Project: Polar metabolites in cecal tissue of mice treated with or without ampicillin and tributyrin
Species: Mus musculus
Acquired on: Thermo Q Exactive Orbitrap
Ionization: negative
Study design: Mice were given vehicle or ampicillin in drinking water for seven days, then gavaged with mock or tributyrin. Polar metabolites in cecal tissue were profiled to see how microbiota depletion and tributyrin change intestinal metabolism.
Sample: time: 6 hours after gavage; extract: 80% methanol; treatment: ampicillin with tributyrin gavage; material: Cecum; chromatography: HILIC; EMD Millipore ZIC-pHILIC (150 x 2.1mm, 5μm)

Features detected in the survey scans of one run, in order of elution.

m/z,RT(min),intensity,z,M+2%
584.113,14.01,6.9e4,1,10
164.836,14.03,2.1e5,-,-
433.113,14.03,1.1e5,-,-
123.962,14.06,5.2e5,-,-
401.130,14.06,3.8e5,-,-
121.030,14.06,2.9e5,-,-
147.066,14.06,1.2e5,-,-
63.962,14.06,1.1e5,-,-
123.917,14.06,1.0e5,-,-
355.124,14.06,9.8e4,-,-
94.981,14.06,7.3e4,-,-
126.031,14.09,3.0e5,-,-
348.087,14.09,2.8e5,-,-
242.034,14.09,2.7e5,-,-
111.947,14.09,2.2e5,-,-
81.953,14.09,2.1e5,-,-
106.981,14.09,1.3e5,-,-
286.978,14.09,6.9e4,-,-
668.057,14.10,4.8e5,1,24
793.071,14.10,4.3e5,1,27
697.096,14.10,8.0e4,1,-
473.102,14.10,7.0e4,1,-
503.043,14.10,6.0e4,-,-
146.059,14.12,1.5e5,-,-
123.828,14.12,1.4e5,-,-
124.097,14.12,1.2e5,-,-
413.135,14.12,5.7e4,-,-
559.169,14.13,9.4e4,1,6
127.051,14.15,5.8e5,-,-
123.963,14.15,5.0e5,-,-
288.120,14.15,4.4e5,-,-
124.053,14.15,4.2e5,-,-
80.965,14.15,1.0e5,-,-
465.129,14.16,9.3e4,-,-
191.995,14.18,1.0e5,-,-
124.039,14.18,7.7e4,-,-
128.010,14.21,5.4e5,-,-
72.995,14.21,3.7e5,-,-
165.078,14.21,1.9e5,-,-
340.115,14.21,1.1e5,-,-
265.054,14.21,6.1e4,-,-
110.036,14.25,1.8e5,-,-
92.026,14.25,1.1e5,-,-
309.044,14.25,7.2e4,-,-
132.868,14.25,6.0e4,-,-
107.036,14.28,3.7e5,-,-
83.025,14.28,2.9e5,-,-
68.014,14.28,1.3e5,-,-
313.021,14.28,6.7e4,-,-
230.013,14.31,1.7e5,-,-
369.084,14.31,1.2e5,-,-
211.001,14.31,8.9e4,-,-
88.004,14.31,8.4e4,-,-
235.044,14.31,8.1e4,-,-
254.034,14.31,7.2e4,-,-
279.034,14.31,6.9e4,-,-
493.047,14.32,6.2e4,1,7
59.014,14.34,3.2e5,-,-
339.074,14.34,1.6e5,-,-
122.025,14.34,1.5e5,-,-
138.987,14.34,5.9e4,-,-
116.047,14.34,5.7e4,-,-
771.064,14.35,7.2e4,1,28
191.037,14.37,2.0e5,-,-
389.073,14.37,2.0e5,1,-
269.014,14.37,1.8e5,-,-
316.034,14.37,1.5e5,-,-
114.020,14.37,1.5e5,-,-
196.000,14.37,1.3e5,-,-
62.997,14.37,1.2e5,-,-
360.087,14.37,1.2e5,-,-
365.053,14.37,1.0e5,-,-
138.020,14.37,8.7e4,-,-
148.044,14.37,8.3e4,-,-
127.999,14.37,6.0e4,-,-
111.009,14.40,5.7e5,1,-
205.072,14.40,2.0e5,-,-
275.088,14.40,1.9e5,-,-
123.902,14.40,1.7e5,-,-
271.004,14.40,1.6e5,-,-
327.087,14.40,1.6e5,-,-
205.035,14.40,9.2e4,-,-
114.056,14.40,6.8e4,-,-
226.012,14.40,6.7e4,-,-
228.000,14.40,6.2e4,-,-
515.143,14.41,7.0e4,-,-
464.108,14.41,6.1e4,-,-
57.034,14.44,3.6e5,-,-
245.078,14.44,2.9e5,1,-
144.006,14.44,1.5e5,-,-
161.009,14.44,1.4e5,-,-
231.099,14.44,1.3e5,-,-
206.031,14.44,1.2e5,-,-
95.025,14.44,1.1e5,-,-
254.015,14.44,8.9e4,-,-
140.072,14.44,7.8e4,-,-
230.067,14.44,7.7e4,-,-
125.900,14.44,6.5e4,-,-
349.003,14.44,6.5e4,-,-
91.029,14.44,6.4e4,-,-
103.004,14.44,6.2e4,-,-
237.040,14.44,5.9e4,-,-
286.978,14.44,5.9e4,-,-
117.019,14.47,5.0e5,-,-
59.014,14.47,3.7e5,-,-
114.020,14.47,2.9e5,-,-
217.016,14.47,1.8e5,-,-
105.019,14.47,1.6e5,-,-
148.033,14.47,1.5e5,1,-
264.109,14.47,1.5e5,-,-
262.014,14.47,1.4e5,-,-
175.061,14.47,7.7e4,-,-
209.067,14.47,7.0e4,-,-
237.062,14.47,6.8e4,-,-
164.984,14.47,6.7e4,-,-
174.956,14.47,5.8e4,-,-
628.178,14.47,9.8e4,1,8
273.029,14.50,2.0e5,-,-
138.988,14.50,7.1e4,-,-
166.023,14.50,6.8e4,-,-
86.025,14.50,6.3e4,-,-
644.148,14.51,6.0e4,1,12
318.076,14.53,1.1e5,-,-
161.057,14.53,6.5e4,-,-
180.067,14.56,1.0e5,-,-
159.066,14.56,7.6e4,-,-
256.086,14.56,7.4e4,-,-
503.120,14.57,2.1e5,1,-
787.118,14.57,1.6e5,1,-
488.089,14.57,6.6e4,1,-
509.040,14.57,6.3e4,1,-
299.025,14.59,4.1e5,1,-
298.029,14.59,1.1e5,-,-
304.048,14.59,7.0e4,-,-
225.099,14.59,6.0e4,-,-
541.122,14.60,7.5e4,-,-
245.093,14.63,1.5e5,-,-
556.165,14.63,2.2e5,-,-
509.094,14.63,1.4e5,1,-
221.047,14.66,4.3e5,1,-
108.043,14.66,3.0e5,-,-
78.959,14.66,1.6e5,-,-
220.051,14.66,1.1e5,-,-
545.153,14.66,5.7e5,1,-
466.101,14.66,5.4e5,1,5
503.069,14.66,4.8e5,1,6
502.073,14.66,2.3e5,-,-
544.157,14.66,1.3e5,-,-
465.104,14.66,1.3e5,-,-
690.115,14.66,1.1e5,1,-
688.099,14.66,1.1e5,1,-
547.171,14.66,1.1e5,1,-
858.161,14.66,1.0e5,1,12
511.055,14.66,1.0e5,1,-
510.059,14.66,7.2e4,-,-
308.079,14.69,5.9e5,1,-
398.099,14.69,5.5e5,-,-
240.045,14.69,4.0e5,-,-
395.064,14.69,3.2e5,-,-
235.022,14.69,1.4e5,-,-
413.074,14.69,1.4e5,-,-
391.110,14.69,1.1e5,-,-
394.067,14.69,9.3e4,-,-
425.091,14.69,9.1e4,-,-
258.062,14.69,8.1e4,-,-
238.025,14.69,5.7e4,-,-
387.078,14.69,5.6e4,-,-
497.143,14.69,3.1e5,1,-
550.100,14.69,2.5e5,1,5
519.157,14.69,1.2e5,1,-
566.050,14.69,9.2e4,1,-
496.146,14.69,6.7e4,-,-
145.052,14.72,1.3e5,-,-
68.014,14.72,9.9e4,-,-
239.049,14.72,8.9e4,-,-
542.114,14.72,2.5e5,1,-
619.190,14.72,2.3e5,1,9
508.155,14.72,2.1e5,1,4
563.183,14.72,1.2e5,-,-
707.206,14.72,7.7e4,1,10
471.070,14.72,7.4e4,-,-
618.194,14.72,6.5e4,-,-
78.959,14.75,1.8e5,-,-
203.067,14.75,1.1e5,-,-
158.046,14.75,7.2e4,-,-
630.202,14.75,1.9e5,1,-
597.056,14.75,9.9e4,1,18
686.142,14.75,9.2e4,1,-
837.198,14.75,8.6e4,1,12
569.098,14.75,8.1e4,1,-
538.083,14.75,7.6e4,-,-
583.114,14.75,6.7e4,1,-
440.109,14.75,6.1e4,-,-
371.083,14.77,5.0e5,1,-
293.099,14.77,4.8e5,1,-
108.043,14.77,4.0e5,-,-
382.550,14.77,3.8e5,-,-
72.009,14.77,3.7e5,-,-
173.045,14.77,3.3e5,-,-
189.004,14.77,2.5e5,-,-
